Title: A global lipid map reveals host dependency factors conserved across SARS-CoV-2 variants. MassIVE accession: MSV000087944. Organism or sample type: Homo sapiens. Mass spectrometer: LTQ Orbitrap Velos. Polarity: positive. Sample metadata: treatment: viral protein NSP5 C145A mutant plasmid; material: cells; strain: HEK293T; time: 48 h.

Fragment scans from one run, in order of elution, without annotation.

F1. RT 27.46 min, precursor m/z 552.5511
ProductMz: 551.3734,551.4513,551.5405,551.6334,552.3802,552.4611,552.5500
INTENSITY: 6,29,445,156,12,145,999

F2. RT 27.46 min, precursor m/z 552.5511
ProductMz: 496.3525,534.5413,535.5636
INTENSITY: 741,999,388

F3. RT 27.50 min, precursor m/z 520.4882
ProductMz: 257.3042,311.3563,379.3115,393.4614,408.4616,460.5094,463.4990,476.5459,477.5151,501.5139,502.5667,503.4640
INTENSITY: 75,72,69,83,70,72,132,67,118,124,999,207

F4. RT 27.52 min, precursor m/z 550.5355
ProductMz: 95.0856,550.5345
INTENSITY: 6,999

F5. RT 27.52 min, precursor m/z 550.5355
ProductMz: 532.5193
INTENSITY: 999

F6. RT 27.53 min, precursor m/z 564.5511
ProductMz: 563.4539,563.5394,564.3888,564.4634,564.5507
INTENSITY: 17,373,7,85,999

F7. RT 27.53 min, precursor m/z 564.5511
ProductMz: 546.4941,547.5049
INTENSITY: 999,479

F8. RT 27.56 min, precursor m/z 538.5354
ProductMz: 95.0857,109.1014,538.5347
INTENSITY: 5,5,999

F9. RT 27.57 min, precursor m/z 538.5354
ProductMz: 225.2006,281.2141,282.2769,505.2080,520.4692,521.2307
INTENSITY: 394,543,374,423,999,438

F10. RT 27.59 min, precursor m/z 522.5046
ProductMz: 521.4076,521.4919,522.3522,522.4153,522.5035,522.5928
INTENSITY: 18,409,6,70,999,26

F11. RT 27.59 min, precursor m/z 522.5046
ProductMz: 184.1711,424.4093,425.4914,451.4927,504.5048,505.2692
INTENSITY: 243,224,275,257,999,253

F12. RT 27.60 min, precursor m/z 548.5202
ProductMz: 547.4227,547.5083,548.3610,548.4349,548.5197
INTENSITY: 12,353,8,56,999

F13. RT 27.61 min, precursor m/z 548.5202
ProductMz: 264.3232,296.1089,435.7528,449.5215,450.5147,464.4837,477.5159,529.5188,530.5833,531.4675
INTENSITY: 245,159,177,206,196,252,166,314,987,999

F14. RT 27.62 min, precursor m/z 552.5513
ProductMz: 551.3725,551.4538,551.5428,551.6362,552.3802,552.4636,552.5505
INTENSITY: 8,35,426,151,13,154,999

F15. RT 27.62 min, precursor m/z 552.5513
ProductMz: 496.4393,533.6595,534.6021
INTENSITY: 783,320,999

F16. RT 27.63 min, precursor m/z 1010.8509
ProductMz: 504.4594,522.5222,706.6274,718.8209,728.6227,746.6759,787.8751,813.8294,827.9893,843.9348,898.9263,906.9875,908.8785,911.7622,912.9816,922.0997,924.9293,925.9321,926.9024,928.0317,940.9959,949.9539,950.8990,952.8907,954.9365,964.0477,965.0736,966.2235,968.1095,973.7126,974.9206,978.1491,978.9639,991.9843,992.9457,993.9547
INTENSITY: 154,41,42,42,121,392,47,50,146,51,43,48,51,78,68,47,42,47,42,43,65,131,267,69,70,125,191,58,57,43,140,75,62,417,999,44

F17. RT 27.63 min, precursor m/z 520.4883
ProductMz: 519.3991,519.4770,520.4034,520.4885,520.6036,520.6284
INTENSITY: 8,332,34,999,10,6

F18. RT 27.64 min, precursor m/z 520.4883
ProductMz: 423.4594,435.3981,464.4601,501.4564,502.5354,503.3660
INTENSITY: 85,98,86,264,999,252

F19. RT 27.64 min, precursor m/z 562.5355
ProductMz: 561.4416,561.5233,562.3698,562.4498,562.5350
INTENSITY: 13,327,11,66,999

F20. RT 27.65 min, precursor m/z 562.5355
ProductMz: 464.4847,544.5324
INTENSITY: 676,999

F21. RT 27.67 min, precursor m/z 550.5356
ProductMz: 549.4385,549.5237,550.3769,550.4478,550.5356,550.6295,550.6929
INTENSITY: 20,368,7,74,999,338,10

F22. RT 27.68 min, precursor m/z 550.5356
ProductMz: 480.4867,532.5073
INTENSITY: 654,999

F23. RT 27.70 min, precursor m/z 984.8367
ProductMz: 478.4277,496.3423,524.5996,527.7460,612.5089,684.6535,728.7394,731.6397,732.5980,746.5732,801.8385,826.7932,831.7994,854.9465,859.0690,868.2098,870.8109,872.9546,881.9306,882.9854,885.3879,888.9053,900.0938,923.9052,924.9084,926.9835,937.9841,938.9236,940.9907,948.5299,952.9037,953.7734,955.9197,965.9408,966.9650,984.8350
INTENSITY: 27,13,16,10,11,14,13,16,17,57,12,11,10,11,10,17,10,10,9,14,11,9,13,31,32,13,18,42,23,17,24,15,10,87,186,999

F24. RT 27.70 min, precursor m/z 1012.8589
ProductMz: 124.9999,184.0736,185.0773,186.0779
INTENSITY: 26,999,176,43

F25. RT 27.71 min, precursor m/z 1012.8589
ProductMz: 329.2358,504.5469,616.3682,625.5705,649.8740,730.7524,746.7114,747.8569,748.7690,799.9722,831.5883,855.1433,883.9661,897.0986,913.0934,914.0350,914.9818,915.9158,930.8854,942.9960,949.2155,952.1266,953.1223,955.0031,956.9551,965.7208,966.9743,967.8698,969.1439,976.1513,977.0588,980.9240,981.7383,982.6877,993.9523,995.0827
INTENSITY: 68,62,73,79,83,113,166,168,167,61,88,74,86,67,88,89,62,88,121,96,79,468,305,76,76,170,239,165,109,96,86,148,94,95,656,999

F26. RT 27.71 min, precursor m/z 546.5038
ProductMz: 133.0863,165.0917,247.2061,291.2326,546.5040
INTENSITY: 11,7,7,8,999

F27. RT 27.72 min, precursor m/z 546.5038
ProductMz: 403.2785,527.8145,529.3694
INTENSITY: 54,37,999

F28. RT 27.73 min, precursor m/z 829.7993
ProductMz: 523.8174,569.8510,570.8761,812.7182
INTENSITY: 758,128,999,54

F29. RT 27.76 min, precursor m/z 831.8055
ProductMz: 523.5121,524.5182,525.5052,570.6153,571.6023,572.5869,573.2579,813.9100,814.8107
INTENSITY: 83,261,211,281,999,905,29,41,75

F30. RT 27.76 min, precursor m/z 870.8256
ProductMz: 259.2224,288.2650,354.1700,366.3929,367.3681,450.4515,564.5465,569.6422,570.4937,603.7111,628.6408,632.7148,646.8702,648.5706,663.3405,685.6579,701.6985,703.4775,714.6940,742.7691,756.6838,772.7462,782.8320,786.1333,796.9608,800.7017,802.6867,809.8433,814.9807,834.8961,835.8680,837.6652,851.9225,852.7456,853.6457,870.8167
INTENSITY: 51,95,48,84,66,51,55,48,57,57,63,61,72,50,48,63,65,199,44,73,54,122,54,71,70,155,65,42,108,102,45,83,181,714,235,999
